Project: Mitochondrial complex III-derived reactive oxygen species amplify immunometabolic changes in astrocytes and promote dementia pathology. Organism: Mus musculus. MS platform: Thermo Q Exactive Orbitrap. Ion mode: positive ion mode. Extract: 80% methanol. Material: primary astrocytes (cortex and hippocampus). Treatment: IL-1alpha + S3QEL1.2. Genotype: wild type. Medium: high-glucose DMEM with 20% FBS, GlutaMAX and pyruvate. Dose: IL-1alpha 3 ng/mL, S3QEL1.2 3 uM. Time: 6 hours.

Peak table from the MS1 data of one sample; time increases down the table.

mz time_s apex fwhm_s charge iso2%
118.083 393 3.1e4 14 - -
317.065 393 2.9e4 8 - -
494.073 393 2.7e4 10 - -
104.070 394 3.2e5 274 - -
112.050 394 2.2e5 15 - -
352.061 394 2.0e5 14 1 15
228.097 394 1.2e5 15 - -
238.012 394 1.1e5 13 - -
263.027 394 4.2e4 8 - -
120.089 394 3.2e4 21 - -
83.063 394 2.8e4 8 - -
149.059 395 1.9e5 5 - -
202.155 395 1.6e5 13 - -
131.049 395 1.3e5 5 - -
286.150 395 1.3e5 13 - -
152.070 395 8.2e4 29 - -
308.108 395 7.5e4 10 1 -
292.052 395 5.6e4 20 - -
127.086 395 4.7e4 197 - -
120.102 395 4.6e4 20 - -
118.090 395 4.3e4 88 - -
434.064 395 4.2e4 10 - -
141.066 395 4.2e4 223 - -
165.058 395 3.6e4 81 - -
368.035 395 3.4e4 17 - -
403.077 395 2.8e4 8 - -
457.119 397 1.3e5 15 1 -
349.040 397 5.6e4 25 - -
286.089 397 4.4e4 13 - -
412.070 397 3.8e4 10 - -
109.076 397 3.2e4 31 - -
568.156 397 3.0e4 5 - -
103.054 398 3.4e5 6 - -
313.082 398 6.4e4 17 - -
185.165 398 6.0e4 20 - -
250.079 398 5.3e4 17 - -
91.054 398 4.6e4 6 - -
165.066 398 2.7e4 26 - -
120.075 399 1.1e5 14 - -
327.058 399 7.3e4 17 - -
158.081 399 6.4e4 19 - -
84.057 399 5.9e4 22 - -
589.460 399 5.8e4 17 1 -
81.033 399 3.9e4 36 - -
415.152 399 3.5e4 10 - -
248.076 400 2.1e5 16 - -
77.038 400 7.6e4 7 - -
504.264 400 6.4e4 10 - -
161.107 400 5.7e4 12 - -
259.190 400 4.5e4 194 - -
474.095 400 4.1e4 11 - -
435.673 400 4.0e4 6 - -
153.066 400 4.0e4 51 - -
644.179 400 3.4e4 9 - -
104.061 400 2.9e4 11 - -
540.195 402 4.1e5 11 1 17
394.160 402 3.9e5 11 1 11
167.083 402 3.8e5 12 - -
171.112 402 3.5e5 120 - -
234.077 402 3.0e5 33 - -
562.176 402 2.3e5 12 1 16
451.110 402 1.3e5 12 1 -
107.049 402 9.8e4 12 - -
251.076 402 9.8e4 15 - -
308.097 402 6.2e4 12 - -
392.287 402 5.7e4 57 - -
495.074 402 5.6e4 17 - -
183.113 402 5.4e4 12 - -
870.338 402 4.7e4 6 - -
183.974 402 4.6e4 62 - -
914.302 402 4.3e4 6 1 -
155.081 402 3.8e4 43 - -
373.321 402 3.8e4 54 - -
172.075 402 3.5e4 11 - -
471.145 402 3.4e4 11 - -
140.070 402 3.3e4 16 - -
250.074 402 3.2e4 15 - -
288.119 402 3.1e4 14 - -
695.357 402 2.9e4 5 - -
149.059 403 3.8e5 12 1 -
413.155 403 3.7e5 11 1 -
131.049 403 3.2e5 11 1 -
158.165 403 1.1e5 211 - -
727.242 403 1.0e5 9 1 36
435.136 403 9.6e4 14 1 -
375.115 403 7.9e4 11 - -
270.108 403 6.2e4 15 - -
330.008 403 4.6e4 24 - -
188.068 403 4.5e4 9 - -
749.236 403 4.5e4 11 1 -
683.291 403 4.4e4 7 - -
121.065 403 4.4e4 7 - -
353.134 403 4.3e4 11 - -
266.087 403 4.1e4 16 - -
370.109 403 3.7e4 10 - -
399.143 403 3.2e4 16 - -
286.032 403 3.0e4 14 - -
224.128 403 3.0e4 13 - -
323.053 403 2.9e4 11 - -
157.097 403 2.9e4 5 - -
416.142 404 2.6e5 14 1 -
270.058 404 1.9e5 20 1 -
397.110 404 1.6e5 14 1 -
250.050 404 1.4e5 16 - -
120.084 404 1.3e5 14 - -
473.093 404 1.2e5 14 - -
245.149 404 1.0e5 15 - -
312.087 404 8.5e4 20 - -
121.078 404 8.3e4 14 - -
148.075 404 7.7e4 15 - -
311.135 404 6.7e4 16 - -
119.073 404 5.1e4 16 - -
399.717 404 4.9e4 17 - -
151.144 404 4.5e4 10 - -
193.154 404 4.5e4 12 - -
731.604 404 4.1e4 15 - -
225.013 404 3.4e4 12 - -
79.054 404 3.3e4 12 - -
83.058 404 3.1e4 74 - -
530.198 404 3.1e4 6 - -
809.586 404 2.8e4 12 - -
136.062 405 4.1e5 109 - -
124.024 405 2.7e5 84 - -
120.077 405 1.3e5 6 - -
147.076 405 4.1e4 15 - -
240.027 405 3.8e4 27 - -
249.078 405 3.7e4 11 - -
622.185 405 3.6e4 11 - -
134.129 405 3.6e4 10 - -
133.076 405 3.6e4 9 - -
263.027 405 3.1e4 9 - -
169.079 405 3.0e4 61 - -
76.076 407 3.3e5 12 - -
148.097 407 1.9e5 15 - -
153.090 407 9.8e4 27 - -
166.102 407 7.7e4 9 - -
226.024 407 7.4e4 17 - -
229.227 407 5.5e4 306 - -
166.064 407 5.0e4 12 - -
184.073 407 3.9e4 15 - -
155.087 407 3.4e4 11 - -
289.212 407 3.2e4 9 - -
268.008 407 3.1e4 20 - -
164.070 408 8.2e4 16 - -
536.164 408 4.4e4 15 - -
261.120 408 3.1e4 17 - -
118.122 409 3.3e5 17 - -
484.228 409 2.2e5 9 1 -
506.210 409 1.6e5 7 1 -
528.192 409 9.9e4 9 1 -
234.022 409 9.1e4 9 - -
439.108 409 6.1e4 10 - -
116.107 409 5.2e4 20 - -
339.079 409 3.5e4 7 - -
134.060 409 3.2e4 21 - -
360.176 410 1.9e5 11 1 -
382.158 410 1.6e5 10 1 -
205.120 410 1.2e5 9 - -
128.070 410 1.1e5 5 - -
132.987 410 8.5e4 13 - -
85.028 410 8.2e4 5 - -
423.134 410 7.0e4 9 - -
401.153 410 6.0e4 9 - -
169.097 410 4.2e4 15 - -
554.216 410 3.6e4 7 - -
108.044 410 3.6e4 13 - -
371.207 410 3.1e4 20 - -
461.090 410 3.0e4 10 - -
379.171 412 2.5e5 11 1 17
197.000 412 1.4e5 13 - -
270.148 412 8.1e4 25 - -
363.126 412 5.3e4 9 - -
305.095 412 4.9e4 5 - -
626.291 412 4.1e4 4 - -
148.042 412 3.8e4 10 - -
144.138 412 3.2e4 29 - -
784.579 412 3.1e4 13 - -
168.076 412 2.9e4 50 - -
204.111 413 3.4e5 15 - -
204.131 413 3.1e5 13 - -
117.113 413 1.8e5 26 - -
472.226 413 1.7e5 11 1 18
142.948 413 1.2e5 220 - -
417.126 413 5.7e4 10 - -
625.289 413 4.4e4 10 - -
353.721 413 3.5e4 15 - -
105.074 413 3.0e4 10 - -
450.244 414 3.0e5 10 1 6
132.111 414 1.7e5 11 - -
204.136 414 1.4e5 16 - -
132.092 414 1.4e5 12 - -
494.208 414 1.4e5 10 1 -
85.028 414 1.2e5 9 - -
204.108 414 1.0e5 16 - -
145.049 414 9.0e4 16 - -
204.141 414 6.9e4 11 - -
207.130 414 5.4e4 9 - -
204.100 414 5.1e4 7 - -
119.126 414 4.5e4 5 - -
138.066 414 3.5e4 7 - -
127.039 414 3.3e4 30 - -
147.112 415 2.5e5 26 - -
226.104 415 2.1e5 15 1 -
132.115 415 1.1e5 10 - -
160.097 415 1.0e5 16 - -
132.087 415 5.3e4 10 - -
75.031 415 4.7e4 10 - -
334.100 415 4.4e4 13 - -
169.133 415 4.3e4 9 - -
365.158 415 3.7e4 11 - -
192.039 415 3.4e4 10 - -
758.567 415 3.4e4 12 - -
214.092 416 1.8e5 16 - -
383.142 416 1.3e5 12 1 24
277.150 416 1.1e5 15 - -
236.124 416 1.0e5 37 - -
315.056 416 6.8e4 38 - -
217.092 416 5.9e4 11 - -
191.048 416 5.8e4 11 - -
215.157 416 5.4e4 9 - -
350.712 416 5.1e4 6 2 -
232.102 416 4.9e4 10 - -
289.069 416 4.7e4 9 - -
127.123 416 3.5e4 13 - -
744.381 416 3.4e4 6 - -
202.118 418 1.1e5 16 - -
329.142 418 1.1e5 12 - -
274.113 418 1.0e5 16 - -
102.091 418 6.0e4 108 - -
427.244 418 5.5e4 9 - -
498.250 418 5.1e4 6 - -
87.093 418 5.0e4 9 - -
136.112 418 4.0e4 20 - -
438.242 419 3.7e5 11 1 18
460.223 419 2.8e5 11 1 17
205.120 419 1.7e5 11 - -
591.305 419 8.6e4 10 1 54
700.418 419 8.3e4 9 - -
285.165 419 6.4e4 10 - -
140.107 419 4.9e4 12 - -
427.177 419 4.1e4 7 - -
126.128 419 4.1e4 76 - -
569.323 419 3.8e4 5 - -
406.126 419 3.7e4 11 - -
348.174 420 3.8e5 15 1 15
134.027 420 3.1e5 15 - -
520.232 420 9.2e4 12 1 -
213.098 420 8.2e4 25 - -
307.146 420 6.1e4 6 - -
542.226 420 4.7e4 9 - -
382.210 420 4.2e4 7 - -
186.112 420 3.4e4 14 - -
98.071 421 1.8e5 10 - -
516.260 421 6.1e4 11 - -
390.152 421 6.0e4 7 - -
153.066 421 5.2e4 9 - -
237.196 421 5.1e4 20 - -
112.075 421 5.0e4 12 - -
368.171 421 4.9e4 11 - -
238.071 421 4.3e4 38 - -
673.308 421 3.5e4 11 - -
223.165 423 1.3e5 11 - -
321.201 423 6.7e4 10 - -
215.139 423 5.4e4 31 - -
132.124 423 3.9e4 10 - -
115.123 423 3.2e4 25 - -
249.081 423 3.0e4 9 - -
278.102 424 1.4e5 40 - -
209.052 424 5.4e4 5 - -
294.114 424 5.1e4 20 - -
165.058 424 4.9e4 6 - -
228.232 424 3.7e4 18 - -
115.050 424 3.1e4 27 - -
460.238 424 2.9e4 12 - -
118.082 425 4.0e5 7 - -
104.107 425 1.6e5 6 - -
118.093 425 1.1e5 14 - -
197.001 425 9.5e4 9 - -
222.122 425 5.6e4 15 - -
147.076 425 5.5e4 4 - -
241.103 425 4.7e4 12 - -
296.095 425 4.4e4 7 - -
182.077 425 4.4e4 15 - -
263.027 425 4.2e4 14 - -
181.014 425 4.1e4 6 - -
531.162 425 3.5e4 21 - -
157.133 425 3.2e4 43 - -
174.112 425 3.2e4 27 - -
150.091 425 3.1e4 14 - -
356.033 425 3.0e4 10 - -
209.092 426 2.8e5 16 1 -
207.081 426 1.8e5 36 - -
235.165 426 1.5e5 11 - -
400.080 426 4.4e4 9 - -
155.118 426 4.0e4 20 - -
192.102 426 4.0e4 16 - -
122.060 426 3.2e4 20 - -
346.072 426 3.1e4 12 - -
185.115 426 3.0e4 22 - -
380.083 426 2.9e4 12 - -
156.042 427 2.5e5 10 - -
283.113 427 1.7e5 9 1 -
247.003 427 1.5e5 12 - -
192.065 427 5.3e4 17 - -
329.006 427 5.2e4 10 - -
203.006 427 3.6e4 14 - -
216.058 427 3.4e4 37 - -
477.167 427 3.2e4 6 - -
306.028 427 3.1e4 9 - -
264.081 429 1.9e5 14 - -
202.107 429 1.6e5 17 - -
395.163 429 1.6e5 17 1 -
128.953 429 1.5e5 12 - -
324.090 429 1.5e5 9 - -
177.136 429 1.0e5 14 - -
223.041 429 9.6e4 12 - -
165.043 429 5.5e4 45 - -
302.108 429 5.3e4 9 - -
144.927 429 4.2e4 6 - -
132.065 429 3.6e4 14 - -
278.171 429 3.5e4 6 - -
182.032 429 3.3e4 11 - -
373.181 430 2.3e5 17 1 16
318.077 430 2.1e5 35 1 -
258.074 430 1.0e5 16 - -
184.097 430 8.2e4 12 - -
334.051 430 4.9e4 30 - -
438.222 430 4.6e4 12 - -
118.099 430 4.2e4 14 - -
460.089 430 4.1e4 7 - -
382.094 430 3.6e4 14 - -
225.020 430 2.9e4 9 - -
471.154 431 4.9e4 29 - -
602.235 431 3.2e4 17 - -
307.043 432 4.2e5 14 1 10
269.087 432 3.8e5 16 1 -
332.096 432 1.9e5 14 - -
451.138 432 3.8e4 12 - -
380.114 432 3.6e4 31 - -
327.140 434 1.2e5 11 - -
336.125 434 6.2e4 26 - -
673.308 434 5.4e4 11 - -
185.092 434 4.6e4 184 - -
789.618 434 3.3e4 9 - -
241.227 434 2.9e4 14 - -
80.024 434 2.9e4 10 - -
236.074 435 2.1e5 41 1 -
220.069 435 7.3e4 14 - -
142.086 435 3.8e4 107 - -
138.066 436 1.7e5 12 - -
279.098 436 1.2e5 42 - -
427.106 436 7.8e4 20 - -
199.084 436 5.2e4 9 - -
216.089 436 3.4e4 10 - -
522.231 436 2.9e4 12 - -
405.124 437 1.4e5 17 1 22
350.713 437 6.2e4 7 2 -
701.419 437 6.0e4 7 - -
542.227 437 5.9e4 19 - -
427.177 437 4.3e4 11 - -
182.081 437 3.3e4 41 - -
146.117 437 3.3e4 42 - -
674.310 437 3.2e4 9 - -
536.206 437 2.9e4 7 - -
367.168 439 2.2e5 14 1 -
389.150 439 2.1e5 35 - -
383.142 439 1.4e5 14 1 -
180.076 439 1.4e5 10 - -
700.418 439 7.9e4 10 - -
285.165 439 6.1e4 7 - -
516.260 439 5.6e4 12 - -
250.050 439 5.6e4 16 - -
115.075 439 5.4e4 12 - -
258.093 439 4.3e4 10 - -
403.177 439 4.1e4 14 - -
177.069 439 3.9e4 12 - -
76.039 439 3.3e4 14 - -
280.075 439 3.3e4 20 - -
382.210 439 3.0e4 6 - -
460.224 440 2.7e5 15 1 15
293.074 440 1.4e5 36 - -
520.232 440 1.2e5 14 1 -
591.305 440 1.1e5 12 1 46
329.142 440 8.8e4 14 - -
427.244 440 7.5e4 6 2 -
80.049 440 6.5e4 197 - -
172.152 440 5.1e4 101 - -
350.171 440 5.0e4 7 - -
87.093 440 5.0e4 14 - -
232.103 440 4.8e4 15 - -
86.100 440 4.2e4 7 - -
239.111 440 3.7e4 12 - -
558.188 440 3.6e4 12 - -
407.148 440 3.2e4 7 - -
213.159 440 3.0e4 30 - -
222.079 440 2.9e4 7 - -
140.071 440 2.9e4 27 - -
161.117 440 2.9e4 83 - -
364.148 440 2.8e4 9 - -
174.123 441 1.4e5 17 - -
